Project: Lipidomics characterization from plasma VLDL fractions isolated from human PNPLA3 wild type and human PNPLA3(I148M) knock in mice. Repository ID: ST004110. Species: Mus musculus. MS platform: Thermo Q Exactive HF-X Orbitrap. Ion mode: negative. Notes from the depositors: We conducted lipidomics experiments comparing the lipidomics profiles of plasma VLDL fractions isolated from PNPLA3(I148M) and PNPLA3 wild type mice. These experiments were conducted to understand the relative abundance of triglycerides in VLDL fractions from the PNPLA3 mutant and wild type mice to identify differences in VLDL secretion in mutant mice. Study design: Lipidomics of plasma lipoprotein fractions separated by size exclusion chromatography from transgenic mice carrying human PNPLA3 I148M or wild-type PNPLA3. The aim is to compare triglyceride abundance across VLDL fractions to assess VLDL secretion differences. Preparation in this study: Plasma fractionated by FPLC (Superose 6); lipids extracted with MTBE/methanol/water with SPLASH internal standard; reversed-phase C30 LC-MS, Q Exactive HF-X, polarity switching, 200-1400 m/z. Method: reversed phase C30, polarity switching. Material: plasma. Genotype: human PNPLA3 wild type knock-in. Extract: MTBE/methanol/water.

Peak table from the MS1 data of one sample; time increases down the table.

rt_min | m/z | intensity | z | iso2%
21.83 | 245.989 | 7.8e4 | - | -
21.83 | 249.014 | 7.4e4 | - | -
21.85 | 257.940 | 1.4e5 | - | -
21.85 | 317.097 | 1.3e5 | - | -
21.85 | 456.898 | 1.2e5 | - | -
21.85 | 426.985 | 1.0e5 | - | -
21.85 | 836.815 | 9.0e4 | - | -
21.85 | 225.897 | 8.8e4 | - | -
21.85 | 264.934 | 7.9e4 | - | -
21.87 | 243.060 | 1.2e5 | - | -
21.87 | 641.598 | 8.0e4 | - | -
21.87 | 342.054 | 7.8e4 | - | -
21.87 | 385.135 | 7.8e4 | - | -
21.87 | 265.148 | 7.4e4 | - | -
21.87 | 219.098 | 7.2e4 | - | -
21.88 | 249.214 | 9.8e4 | - | -
21.88 | 486.424 | 8.6e4 | - | -
21.88 | 249.150 | 8.0e4 | - | -
21.90 | 231.049 | 9.9e4 | - | -
21.90 | 552.545 | 9.7e4 | - | -
21.90 | 735.725 | 8.9e4 | - | -
21.90 | 212.988 | 8.3e4 | - | -
21.91 | 460.892 | 7.8e4 | - | -
21.92 | 276.104 | 8.1e4 | - | -
21.94 | 763.606 | 7.2e4 | - | -
21.96 | 273.121 | 1.1e5 | - | -
21.96 | 269.140 | 9.3e4 | - | -
21.96 | 864.847 | 9.0e4 | - | -
21.97 | 346.872 | 1.9e5 | - | -
21.97 | 708.697 | 1.0e5 | - | -
21.97 | 253.089 | 1.0e5 | - | -
21.97 | 367.907 | 9.5e4 | - | -
21.97 | 247.794 | 8.2e4 | - | -
21.97 | 362.876 | 8.1e4 | - | -
21.97 | 375.164 | 7.8e4 | - | -
21.97 | 345.983 | 7.5e4 | - | -
21.98 | 557.834 | 1.4e5 | - | -
21.98 | 216.118 | 1.2e5 | - | -
21.98 | 317.966 | 9.0e4 | - | -
21.98 | 482.467 | 8.4e4 | - | -
22.00 | 586.904 | 9.3e4 | - | -
22.00 | 719.588 | 9.2e4 | - | -
22.00 | 496.483 | 8.5e4 | - | -
22.02 | 585.535 | 1.0e5 | - | -
22.02 | 262.124 | 7.5e4 | - | -
22.03 | 224.998 | 1.9e5 | - | -
22.03 | 613.567 | 1.0e5 | - | -
22.03 | 636.639 | 9.4e4 | - | -
22.03 | 622.623 | 9.2e4 | - | -
22.03 | 440.419 | 7.9e4 | - | -
22.05 | 250.981 | 1.1e5 | - | -
22.05 | 229.937 | 9.9e4 | - | -
22.05 | 237.088 | 8.8e4 | - | -
22.05 | 919.907 | 8.8e4 | - | -
22.05 | 344.091 | 8.5e4 | - | -
22.06 | 798.607 | 1.3e5 | - | -
22.06 | 567.537 | 1.3e5 | - | -
22.06 | 570.517 | 1.1e5 | - | -
22.06 | 342.053 | 9.0e4 | - | -
22.09 | 793.630 | 1.3e5 | - | -
22.09 | 383.353 | 8.1e4 | - | -
22.09 | 568.892 | 7.5e4 | - | -
22.11 | 230.041 | 9.9e4 | - | -
22.12 | 453.137 | 7.4e4 | - | -
22.13 | 248.949 | 2.1e5 | - | -
22.13 | 508.894 | 1.1e5 | - | -
22.13 | 358.086 | 1.1e5 | - | -
22.13 | 315.104 | 9.2e4 | - | -
22.13 | 201.113 | 5.8e4 | - | -
22.15 | 301.525 | 8.4e4 | - | -
22.16 | 267.011 | 7.1e4 | - | -
22.18 | 621.620 | 2.0e5 | - | -
22.18 | 371.902 | 1.2e5 | - | -
22.18 | 221.154 | 1.2e5 | - | -
22.18 | 838.949 | 1.1e5 | - | -
22.18 | 244.107 | 9.6e4 | - | -
22.19 | 498.785 | 1.3e5 | - | -
22.19 | 458.895 | 1.2e5 | - | -
22.19 | 225.897 | 9.0e4 | - | -
22.19 | 239.129 | 8.3e4 | - | -
22.19 | 372.127 | 7.1e4 | - | -
22.21 | 247.094 | 1.3e5 | - | -
22.21 | 315.082 | 1.1e5 | - | -
22.22 | 426.952 | 9.5e4 | - | -
22.22 | 708.698 | 8.5e4 | - | -
22.22 | 669.628 | 7.9e4 | - | -
22.24 | 224.994 | 1.7e5 | - | -
22.24 | 248.731 | 1.7e5 | - | -
22.24 | 344.091 | 1.1e5 | - | -
22.24 | 486.423 | 8.4e4 | - | -
22.24 | 229.916 | 7.2e4 | - | -
22.24 | 584.841 | 7.2e4 | - | -
22.24 | 719.729 | 6.8e4 | - | -
22.25 | 300.976 | 1.3e5 | - | -
22.25 | 212.988 | 9.2e4 | - | -
22.25 | 485.163 | 7.7e4 | - | -
22.25 | 535.934 | 6.8e4 | - | -
22.27 | 656.886 | 1.4e5 | - | -
22.27 | 329.158 | 1.0e5 | - | -
22.27 | 386.130 | 8.8e4 | - | -
22.27 | 494.853 | 7.1e4 | - | -
22.28 | 264.934 | 1.4e5 | - | -
22.28 | 525.471 | 1.1e5 | - | -
22.28 | 227.028 | 9.6e4 | - | -
22.28 | 735.726 | 9.5e4 | - | -
22.28 | 202.918 | 8.0e4 | - | -
22.30 | 486.952 | 1.2e5 | - | -
22.31 | 230.098 | 1.2e5 | - | -
22.31 | 429.357 | 7.7e4 | - | -
22.31 | 427.107 | 6.6e4 | - | -
22.33 | 243.060 | 1.2e5 | - | -
22.33 | 566.893 | 8.6e4 | - | -
22.33 | 524.514 | 8.0e4 | - | -
22.33 | 641.597 | 7.2e4 | - | -
22.34 | 428.964 | 2.1e5 | - | -
22.34 | 269.140 | 1.0e5 | - | -
22.34 | 682.644 | 8.9e4 | - | -
22.36 | 426.951 | 1.0e5 | - | -
22.36 | 505.904 | 9.1e4 | - | -
22.36 | 570.890 | 7.5e4 | - | -
22.37 | 763.755 | 1.0e5 | - | -
22.37 | 458.392 | 1.0e5 | - | -
22.37 | 496.483 | 7.8e4 | - | -
22.39 | 719.588 | 9.6e4 | - | -
22.39 | 385.135 | 6.9e4 | - | -
22.39 | 208.049 | 6.2e4 | - | -
22.40 | 653.609 | 1.8e5 | - | -
22.40 | 736.586 | 1.1e5 | - | -
22.40 | 371.169 | 1.0e5 | - | -
22.42 | 221.154 | 1.1e5 | - | -
22.42 | 315.104 | 1.0e5 | - | -
22.42 | 737.704 | 9.6e4 | - | -
22.42 | 213.099 | 9.4e4 | - | -
22.42 | 290.111 | 7.1e4 | - | -
22.43 | 492.856 | 1.0e5 | - | -
22.43 | 470.914 | 7.7e4 | - | -
22.43 | 402.985 | 7.0e4 | - | -
22.45 | 278.111 | 1.0e5 | - | -
22.46 | 325.185 | 2.1e5 | - | -
22.46 | 863.844 | 1.7e5 | - | -
22.46 | 250.981 | 1.2e5 | - | -
22.46 | 836.815 | 1.2e5 | - | -
22.46 | 529.472 | 1.2e5 | - | -
22.46 | 650.655 | 1.1e5 | - | -
22.46 | 200.919 | 1.0e5 | - | -
22.46 | 763.605 | 8.4e4 | - | -
22.46 | 400.109 | 8.1e4 | - | -
22.46 | 494.971 | 7.5e4 | - | -
22.46 | 219.098 | 6.8e4 | - | -
22.48 | 557.503 | 1.2e5 | - | -
22.48 | 264.934 | 8.7e4 | - | -
22.48 | 429.357 | 7.9e4 | - | -
22.48 | 229.108 | 7.5e4 | - | -
22.48 | 544.967 | 7.0e4 | - | -
22.49 | 362.876 | 8.3e4 | - | -
22.49 | 246.121 | 7.8e4 | - | -
22.51 | 892.878 | 1.1e5 | - | -
22.51 | 378.919 | 8.2e4 | - | -
22.51 | 249.219 | 6.9e4 | - | -
22.52 | 808.785 | 1.5e5 | - | -
22.54 | 522.911 | 1.1e5 | - | -
22.54 | 344.091 | 9.5e4 | - | -
22.54 | 641.598 | 8.5e4 | - | -
22.54 | 626.581 | 8.2e4 | - | -
22.55 | 752.721 | 1.9e5 | - | -
22.55 | 814.602 | 1.8e5 | - | -
22.55 | 248.731 | 1.4e5 | - | -
22.55 | 681.641 | 1.2e5 | - | -
22.55 | 466.945 | 1.2e5 | - | -
22.57 | 891.874 | 1.7e5 | - | -
22.57 | 506.872 | 9.5e4 | - | -
22.57 | 237.088 | 9.0e4 | - | -
22.57 | 485.162 | 8.5e4 | - | -
22.57 | 756.946 | 6.0e4 | - | -
22.58 | 482.958 | 1.7e5 | - | -
22.60 | 490.859 | 1.0e5 | - | -
22.60 | 669.630 | 8.8e4 | - | -
22.60 | 241.144 | 7.6e4 | - | -
22.60 | 486.951 | 5.8e4 | - | -
22.61 | 556.871 | 1.3e5 | - | -
22.61 | 247.094 | 1.2e5 | - | -
22.61 | 262.990 | 9.2e4 | - | -
22.63 | 262.075 | 1.2e5 | - | -
22.63 | 227.028 | 9.7e4 | - | -
22.63 | 508.894 | 9.3e4 | - | -
22.63 | 460.892 | 9.0e4 | - | -
22.63 | 231.048 | 8.2e4 | - | -
22.63 | 737.704 | 7.9e4 | - | -
22.63 | 654.613 | 7.6e4 | - | -
22.64 | 919.906 | 1.2e5 | - | -
22.64 | 317.966 | 1.1e5 | - | -
22.64 | 594.964 | 9.6e4 | - | -
22.66 | 325.034 | 7.8e4 | - | -
22.67 | 807.781 | 1.9e5 | - | -
22.67 | 417.174 | 7.0e4 | - | -
22.68 | 249.150 | 1.5e5 | - | -
22.68 | 664.671 | 1.1e5 | - | -
22.70 | 224.995 | 1.9e5 | - | -
22.70 | 762.603 | 1.6e5 | - | -
22.71 | 411.385 | 2.0e5 | - | -
